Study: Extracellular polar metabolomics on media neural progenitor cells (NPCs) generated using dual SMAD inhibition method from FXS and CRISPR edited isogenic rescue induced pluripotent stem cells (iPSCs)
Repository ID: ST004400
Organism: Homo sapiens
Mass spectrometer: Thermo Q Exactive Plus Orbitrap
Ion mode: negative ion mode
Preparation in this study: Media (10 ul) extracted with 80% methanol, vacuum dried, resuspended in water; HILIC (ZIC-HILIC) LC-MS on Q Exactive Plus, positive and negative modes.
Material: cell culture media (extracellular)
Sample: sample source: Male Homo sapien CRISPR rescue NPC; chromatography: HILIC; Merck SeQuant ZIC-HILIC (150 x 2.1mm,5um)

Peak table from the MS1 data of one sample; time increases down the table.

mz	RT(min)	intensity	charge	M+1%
146.094	12.54	1.4e5	-	-
185.090	12.56	1.5e5	-	-
243.081	12.56	7.5e4	-	-
95.009	12.56	6.9e4	-	-
131.044	12.56	6.2e4	-	-
142.040	12.56	6.2e4	-	-
162.030	12.56	6.1e4	-	-
126.055	12.59	5.8e5	-	-
313.931	12.59	8.2e4	-	-
74.992	12.61	3.6e5	-	-
145.103	12.61	9.4e4	-	-
164.071	12.61	6.3e4	-	-
141.066	12.63	8.4e4	-	-
172.969	12.66	1.2e5	-	-
157.030	12.71	6.8e4	-	-
155.946	12.73	7.5e5	1	13
233.924	12.73	5.7e5	-	-
234.921	12.73	3.9e5	-	-
135.030	12.73	1.7e5	-	-
94.982	12.73	1.4e5	-	-
172.969	12.75	1.3e5	-	-
136.935	12.75	5.9e4	-	-
147.029	12.78	7.8e4	-	-
152.970	12.78	6.1e4	-	-
172.964	12.80	1.3e5	-	-
94.970	12.80	7.0e4	-	-
142.040	12.80	5.9e4	-	-
94.950	12.83	7.2e4	-	-
232.936	12.83	5.9e4	-	-
74.992	12.85	4.4e5	-	-
172.949	12.85	1.4e5	-	-
341.192	12.85	9.4e4	1	11
102.026	12.85	6.3e4	-	-
156.943	12.87	4.8e5	-	-
155.045	12.90	8.0e4	-	-
343.064	12.90	6.2e4	-	-
157.051	12.92	8.2e5	-	-
92.024	12.92	7.8e5	-	-
133.050	12.92	6.9e5	-	-
175.062	12.92	4.9e5	-	-
